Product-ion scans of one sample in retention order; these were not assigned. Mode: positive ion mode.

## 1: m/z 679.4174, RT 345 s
125.0988 (44)
127.0702 (48)
155.1407 (45)
163.1164 (51)
167.1055 (65)
171.1081 (49)
184.0749 (128)
189.1262 (62)
207.1039 (66)
209.1534 (75)
227.1289 (76)
245.1423 (53)
246.1904 (66)
249.1144 (43)
265.0975 (53)
265.1364 (43)
325.1274 (46)
337.2287 (48)
393.1875 (58)
395.2959 (43)
397.2071 (59)
405.2555 (54)
437.2757 (48)
451.2244 (49)
515.3182 (71)
580.3391 (50)
677.3710 (999)
679.4180 (306)

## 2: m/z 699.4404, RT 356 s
107.0832 (44)
108.0892 (32)
125.1067 (33)
137.1307 (44)
211.1596 (33)
215.1048 (56)
227.1269 (127)
236.1305 (31)
255.1420 (32)
276.1863 (32)
279.1829 (33)
305.1902 (34)
350.1892 (34)
361.2545 (33)
362.6937 (31)
405.7637 (33)
453.3174 (39)
508.3789 (37)
511.3499 (36)
605.4219 (45)
606.4260 (41)
645.4473 (33)
681.4357 (57)
696.3443 (40)
696.4067 (60)
696.4631 (54)
697.4161 (90)
699.4413 (999)

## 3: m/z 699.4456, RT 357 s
97.0841 (57)
111.0870 (58)
117.0741 (55)
133.1000 (75)
141.0924 (60)
149.0908 (93)
149.1370 (73)
153.0908 (118)
186.0703 (62)
191.1242 (62)
203.1810 (61)
213.1124 (77)
217.1218 (52)
219.1397 (58)
223.0927 (84)
227.1322 (84)
243.1778 (70)
245.1465 (107)
327.1394 (58)
351.2520 (54)
379.1964 (57)
405.2348 (67)
482.2102 (73)
605.4150 (87)
681.3121 (67)
697.3541 (84)
697.4210 (142)
699.4424 (999)

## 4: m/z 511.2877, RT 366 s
95.0844 (78)
109.0998 (129)
125.0956 (122)
147.1137 (113)
165.1316 (142)
175.1494 (71)
185.0949 (71)
187.1121 (69)
189.1123 (107)
199.1328 (109)
205.1262 (69)
209.1823 (69)
211.0640 (67)
237.1628 (80)
239.1257 (280)
239.1605 (95)
253.1376 (71)
263.1487 (75)
273.1687 (69)
295.1505 (131)
313.2115 (98)
326.2230 (75)
329.2115 (75)
380.4424 (67)
429.3189 (111)
457.3329 (67)
509.3083 (218)
511.2900 (999)

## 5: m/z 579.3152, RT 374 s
121.1008 (97)
135.1110 (63)
165.1265 (61)
179.1357 (67)
181.1246 (63)
181.1561 (71)
187.1094 (61)
189.1689 (63)
201.1653 (61)
209.0804 (82)
261.0240 (61)
289.1899 (61)
293.2124 (87)
299.1081 (71)
301.1424 (82)
302.1392 (63)
312.1700 (61)
315.1609 (63)
335.1792 (69)
353.1961 (76)
391.2101 (163)
392.2014 (106)
393.2302 (97)
395.1874 (69)
434.2761 (63)
576.3297 (97)
577.3386 (165)
579.3130 (999)

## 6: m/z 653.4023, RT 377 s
124.9908 (77)
125.0948 (105)
149.0628 (90)
151.1111 (153)
159.1072 (86)
163.0678 (77)
175.1099 (133)
179.0105 (84)
184.0728 (148)
189.1240 (86)
191.1131 (80)
191.1820 (77)
193.1210 (103)
195.1387 (131)
213.1377 (77)
222.1270 (90)
227.1278 (183)
249.2774 (84)
279.0497 (80)
304.1716 (90)
347.2274 (82)
365.2280 (153)
393.1750 (86)
465.2961 (92)
609.3544 (105)
651.3629 (105)
651.4100 (232)
653.4003 (999)

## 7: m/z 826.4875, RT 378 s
125.0936 (77)
163.0619 (29)
171.1015 (91)
178.0897 (33)
184.0728 (47)
189.1117 (268)
190.1153 (33)
205.1289 (31)
221.2255 (31)
223.1342 (35)
227.1270 (940)
228.1306 (167)
239.2127 (29)
245.1386 (999)
246.1412 (172)
267.1223 (29)
276.2621 (31)
313.2742 (771)
314.2779 (135)
315.2769 (47)
423.2558 (33)
468.7095 (29)
483.3667 (436)
484.3699 (175)
509.3348 (37)
615.3961 (31)
823.4912 (37)
824.5162 (39)

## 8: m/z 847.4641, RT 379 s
110.0294 (21)
135.0854 (20)
177.1295 (17)
184.0736 (18)
227.1261 (69)
228.1323 (43)
241.1942 (19)
245.1384 (60)
246.1432 (33)
247.1473 (22)
289.1712 (21)
313.2778 (32)
314.2734 (40)
315.2828 (23)
347.0950 (19)
365.2274 (23)
429.1675 (18)
432.2188 (18)
483.3594 (39)
484.3690 (51)
505.2728 (18)
507.2964 (20)
591.2266 (70)
592.2265 (32)
659.3614 (43)
685.4208 (19)
845.4741 (38)
847.4647 (999)

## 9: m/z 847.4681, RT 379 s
108.0912 (35)
189.0896 (47)
223.1522 (31)
227.1264 (60)
245.1403 (72)
291.1507 (34)
291.1974 (36)
307.1484 (35)
313.2798 (37)
314.2758 (60)
317.2148 (32)
347.0973 (37)
368.2366 (31)
392.2161 (36)
435.2478 (31)
483.3622 (31)
484.3736 (31)
521.3409 (36)
549.2332 (34)
591.2299 (81)
592.2206 (35)
595.3442 (41)
608.3345 (32)
659.3605 (35)
661.3640 (37)
685.4203 (44)
845.4925 (74)
847.4653 (999)

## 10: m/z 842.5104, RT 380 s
97.0272 (75)
125.0959 (211)
145.0392 (86)
151.1016 (64)
171.1012 (79)
189.0731 (73)
189.1109 (125)
199.1185 (69)
217.0866 (79)
227.1281 (649)
228.1293 (90)
245.1379 (713)
246.1423 (122)
253.1503 (69)
274.1216 (80)
313.2737 (999)
314.2794 (137)
351.2008 (71)
363.2172 (64)
377.1730 (67)
379.2592 (65)
423.2827 (67)
425.2393 (64)
483.3649 (473)
484.3761 (219)
505.2535 (64)
593.7225 (75)
840.5405 (64)

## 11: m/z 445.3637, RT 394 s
84.0825 (38)
85.0329 (39)
91.0527 (37)
107.0800 (42)
119.0843 (43)
133.0893 (35)
146.1084 (46)
148.1204 (38)
149.0963 (38)
155.0836 (57)
173.1259 (41)
175.1485 (41)
189.1251 (35)
217.1716 (48)
227.0451 (37)
227.1232 (38)
256.9507 (51)
273.1595 (39)
276.0636 (38)
280.2684 (35)
297.1137 (40)
304.2027 (40)
367.2015 (38)
369.2954 (48)
386.1931 (38)
400.3306 (35)
427.3553 (55)
443.3331 (999)

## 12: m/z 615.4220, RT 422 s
107.0852 (53)
109.0984 (50)
121.0635 (46)
133.1029 (49)
160.1261 (55)
183.1315 (49)
184.0762 (46)
185.0854 (47)
187.1439 (46)
189.1327 (45)
201.1584 (46)
205.1603 (46)
212.1154 (53)
228.1447 (49)
230.8720 (49)
245.1380 (69)
254.1555 (51)
265.2115 (46)
317.1725 (115)
322.2424 (49)
323.2007 (46)
345.1957 (51)
387.2191 (45)
396.3702 (51)
412.2063 (47)
535.3162 (45)
613.3833 (65)
615.4229 (999)

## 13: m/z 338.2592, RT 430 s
83.0520 (19)
92.0530 (16)
95.0837 (23)
109.1011 (39)
110.0963 (29)
113.0600 (16)
119.0835 (41)
121.1017 (30)
123.0766 (23)
136.1102 (22)
137.0961 (28)
147.0823 (28)
150.0903 (37)
152.1063 (28)
153.1086 (32)
164.1077 (19)
165.0916 (18)
165.1147 (20)
178.1246 (22)
182.1183 (31)
194.0812 (32)
195.0880 (110)
196.0936 (21)
224.1284 (999)
225.1310 (251)
226.1346 (20)
336.2520 (262)
338.2610 (38)

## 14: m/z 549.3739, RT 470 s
107.0873 (82)
108.0871 (82)
110.1026 (100)
111.0786 (82)
123.0464 (92)
142.9411 (172)
144.9361 (98)
147.0817 (82)
147.1188 (85)
154.1011 (85)
181.0520 (82)
181.0921 (82)
206.1343 (92)
207.0646 (82)
210.1277 (95)
214.1682 (85)
225.1080 (108)
227.1353 (85)
235.0930 (211)
255.1225 (90)
278.1499 (105)
313.1843 (85)
349.1799 (121)
353.2479 (92)
377.2911 (85)
415.3473 (87)
547.3580 (172)
549.3735 (999)

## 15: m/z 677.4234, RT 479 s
111.0785 (156)
133.1008 (138)
184.0742 (113)
189.1120 (134)
195.0608 (108)
209.0770 (305)
211.0941 (113)
227.1263 (327)
228.1286 (132)
245.1505 (113)
313.2710 (99)
379.2779 (95)
383.2097 (106)
401.2234 (115)
415.2312 (106)
423.2070 (149)
469.3550 (141)
483.3640 (110)
491.3389 (106)
495.2635 (194)
503.3417 (97)
505.3493 (233)
506.3493 (112)
551.3357 (197)
607.3964 (115)
663.4559 (115)
675.4628 (143)
677.4227 (999)

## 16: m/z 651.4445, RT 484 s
125.0966 (41)
139.0734 (33)
175.0949 (31)
181.1243 (33)
184.0738 (42)
185.0746 (29)
197.0780 (31)
221.0805 (41)
225.9483 (34)
239.2313 (31)
313.2734 (39)
393.1831 (31)
395.2031 (230)
396.2024 (38)
441.3540 (48)
447.3417 (30)
455.3708 (38)
463.3389 (86)
477.3560 (91)
484.3740 (29)
491.3375 (69)
492.3337 (39)
493.3447 (39)
505.3494 (104)
506.3567 (44)
585.4243 (29)
649.4368 (106)
651.4449 (999)

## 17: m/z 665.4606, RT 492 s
97.1009 (16)
125.0963 (39)
183.0993 (25)
184.0716 (47)
189.1113 (24)
193.0842 (15)
211.0940 (73)
227.1278 (34)
314.2756 (16)
327.0781 (16)
387.2385 (36)
409.2202 (127)
410.2224 (45)
439.2028 (42)
455.3744 (40)
456.3739 (35)
477.3566 (89)
478.3581 (47)
483.3613 (18)
495.2660 (128)
496.2711 (46)
505.3498 (104)
551.3266 (94)
552.3300 (17)
607.3900 (20)
608.3927 (14)
663.4694 (67)
665.4603 (999)

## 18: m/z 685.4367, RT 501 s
121.0946 (23)
125.0944 (23)
139.0728 (23)
151.0802 (25)
173.1080 (23)
189.1137 (64)
210.1195 (23)
213.1148 (23)
227.1279 (49)
228.1459 (28)
241.1467 (22)
249.1102 (24)
261.1856 (23)
283.2635 (30)
295.1614 (27)
339.2874 (23)
386.2319 (24)
397.2191 (58)
415.2284 (32)
429.2416 (24)
483.3690 (22)
553.3411 (25)
609.3986 (34)
667.4802 (25)
682.5185 (27)
683.4200 (29)
683.4649 (33)
685.4368 (999)

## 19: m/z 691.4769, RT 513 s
123.0394 (119)
149.0990 (97)
189.0940 (124)
189.1152 (142)
207.1127 (149)
209.0815 (129)
209.1151 (132)
226.0982 (97)
227.1277 (194)
239.0898 (129)
247.2005 (97)
249.1072 (174)
323.6673 (109)
359.2172 (132)
360.2291 (117)
374.1955 (107)
419.2381 (124)
433.2261 (104)
433.2919 (102)
435.2362 (174)
477.3639 (114)
503.3738 (152)
506.3513 (114)
671.4634 (129)
688.4384 (134)
688.4869 (117)
689.4628 (693)
691.4736 (999)

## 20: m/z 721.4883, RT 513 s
81.0750 (56)
173.1174 (53)
190.1098 (61)
211.0971 (61)
223.0978 (53)
227.1258 (60)
253.2150 (158)
254.2212 (89)
255.2256 (73)
281.2460 (469)
282.2443 (73)
295.1508 (52)
353.2444 (52)
361.2389 (67)
362.2419 (76)
387.2628 (51)
415.2295 (54)
436.2347 (61)
437.2155 (104)
465.2073 (60)
505.3434 (84)
521.1106 (54)
533.3835 (174)
650.4374 (53)
675.4463 (51)
718.5017 (181)
719.5025 (250)
721.4850 (999)

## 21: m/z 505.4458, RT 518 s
89.1192 (791)
95.0502 (854)
95.0844 (874)
107.0862 (708)
109.1001 (625)
123.1144 (625)
137.0578 (645)
149.0971 (625)
165.1317 (645)
169.0474 (604)
190.1756 (770)
221.1164 (479)
232.0356 (728)
249.1507 (645)
253.1471 (625)
324.3247 (479)
370.3173 (416)
413.2800 (791)
447.2955 (666)
502.3821 (583)
503.3248 (562)
503.3636 (999)
503.4056 (874)

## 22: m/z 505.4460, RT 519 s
97.0999 (630)
99.0839 (891)
107.0840 (934)
143.1125 (891)
165.0573 (760)
203.1032 (695)
220.9975 (673)
221.0959 (651)
235.1293 (760)
235.1979 (651)
236.1333 (695)
247.1345 (521)
255.1311 (977)
273.1397 (651)
273.2747 (673)
283.2684 (977)
284.2766 (847)
333.1630 (521)
335.1747 (717)
349.1573 (717)
362.1663 (869)
449.2258 (500)
502.3560 (543)
502.7450 (695)
503.2830 (999)
503.3212 (891)
503.3859 (673)

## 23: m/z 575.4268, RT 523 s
111.0806 (64)
123.0422 (52)
125.1022 (55)
127.0800 (59)
149.0842 (50)
177.1369 (49)
193.0838 (62)
212.0981 (53)
217.1917 (50)
219.2146 (63)
277.1898 (76)
281.2462 (60)
291.1561 (71)
293.1723 (92)
300.1663 (57)
303.1547 (73)
305.1731 (52)
313.2722 (60)
317.1711 (220)
318.1781 (76)
319.1877 (813)
320.1914 (200)
348.3727 (52)
400.3705 (59)
515.4376 (60)
559.3922 (63)
573.4081 (181)
575.4254 (999)

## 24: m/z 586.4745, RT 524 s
94.0686 (410)
95.0844 (694)
109.1016 (841)
111.0788 (631)
121.1033 (936)
125.0917 (547)
127.0724 (862)
149.0614 (515)
157.0991 (410)
159.0824 (431)
163.1139 (442)
167.1064 (621)
177.1427 (410)
181.0791 (452)
233.1176 (600)
249.1868 (631)
255.2209 (473)
255.2486 (463)
283.2661 (726)
284.2740 (494)
303.1599 (515)
305.1707 (915)
333.2110 (431)
409.3430 (494)
427.3676 (442)
529.4637 (610)
584.5002 (421)
586.4758 (999)

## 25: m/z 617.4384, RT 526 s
85.0919 (32)
123.1150 (41)
139.1127 (36)
263.1363 (35)
268.2162 (33)
269.2020 (32)
269.2489 (38)
283.2657 (45)
297.2849 (41)
309.2046 (40)
315.1568 (36)
317.1738 (39)
319.1884 (33)
331.1546 (106)
333.1678 (241)
334.1730 (89)
335.1809 (83)
359.1774 (53)
361.1638 (39)
361.1978 (51)
361.2369 (41)
393.3575 (45)
411.3604 (51)
456.3506 (38)
580.5316 (37)
615.4261 (118)
615.5731 (33)
617.4390 (999)

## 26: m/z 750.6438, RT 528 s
89.0605 (37)
109.1030 (32)
133.0864 (28)
135.1203 (22)
189.1006 (22)
198.2372 (24)
209.1180 (35)
213.2211 (25)
241.2171 (50)
255.2310 (635)
256.2373 (86)
269.2476 (265)
270.2521 (54)
279.1251 (24)
283.2631 (999)
284.1728 (24)
284.2667 (258)
300.2597 (24)
307.1904 (24)
327.2021 (25)
435.3239 (27)
443.2885 (36)
460.2721 (26)
704.4966 (22)
747.5382 (62)
748.5331 (65)
749.0203 (38)
750.6464 (180)

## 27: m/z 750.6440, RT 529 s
96.0890 (29)
97.0978 (28)
133.0850 (67)
177.1129 (38)
181.1323 (26)
223.0941 (27)
227.1993 (85)
241.2122 (28)
255.2011 (29)
255.2318 (581)
256.2358 (105)
269.2479 (238)
270.2521 (85)
283.1722 (35)
283.2630 (999)
284.2671 (211)
285.2691 (36)
295.1844 (31)
307.1926 (27)
367.2131 (33)
435.3308 (26)
605.4202 (35)
693.4562 (34)
747.5104 (91)
747.7277 (34)
748.5175 (96)
749.0117 (78)
750.6361 (87)

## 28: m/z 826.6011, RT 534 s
125.0963 (884)
157.1012 (743)
182.1573 (525)
189.1098 (653)
214.1328 (486)
267.2343 (615)
269.1384 (461)
281.2157 (500)
281.2475 (589)
282.2475 (474)
284.2091 (461)
313.2766 (730)
317.1716 (551)
329.1519 (589)
329.1980 (500)
337.2484 (474)
369.2247 (563)
375.2739 (474)
389.2433 (512)
417.1585 (512)
454.7979 (486)
535.3145 (999)
643.4579 (474)
679.4396 (474)
789.5560 (500)
823.5434 (640)
823.5978 (947)
826.5974 (922)

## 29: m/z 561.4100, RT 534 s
121.1028 (11)
123.0784 (21)
135.1131 (13)
150.1314 (11)
151.0772 (18)
159.1220 (11)
177.1273 (13)
205.0820 (11)
209.0750 (11)
209.1153 (23)
237.1050 (11)
249.1125 (18)
261.1459 (13)
269.2461 (19)
275.1262 (53)
276.1592 (17)
279.1536 (16)
285.2395 (17)
291.1909 (14)
303.1877 (12)
305.1733 (13)
307.1932 (15)
353.2097 (11)
523.3847 (13)
559.3839 (35)
559.4247 (42)
559.5151 (42)
561.4105 (999)

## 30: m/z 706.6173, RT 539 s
149.0938 (24)
177.1124 (25)
195.0940 (21)
205.1336 (19)
241.2209 (30)
253.1056 (24)
255.1725 (43)
255.2316 (521)
256.2342 (107)
257.2418 (27)
269.2478 (249)
270.2485 (30)
279.1678 (27)
283.2629 (999)
284.2667 (222)
285.2714 (27)
293.1673 (23)
307.1944 (23)
311.2943 (24)
333.1687 (18)
361.2269 (19)
393.2169 (22)
419.2452 (39)
589.4049 (20)
703.4977 (29)
703.5289 (30)
704.5059 (54)
706.6161 (49)

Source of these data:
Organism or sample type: Homo sapiens
Instrument: maXis
Study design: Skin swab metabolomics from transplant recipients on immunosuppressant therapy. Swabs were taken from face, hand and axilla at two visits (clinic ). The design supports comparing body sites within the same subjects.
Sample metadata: extract: methanol 100%; clinical group: transplant recipients, chronic illness; time: lab visit; treatment: immunosuppressant therapy after organ transplant; side: Right; method: reverse phase C18, ESI positive, maXis Impact HD; material: face skin swab
Title: ImmunosuppressantStudy Skin mzXML PUBLIC
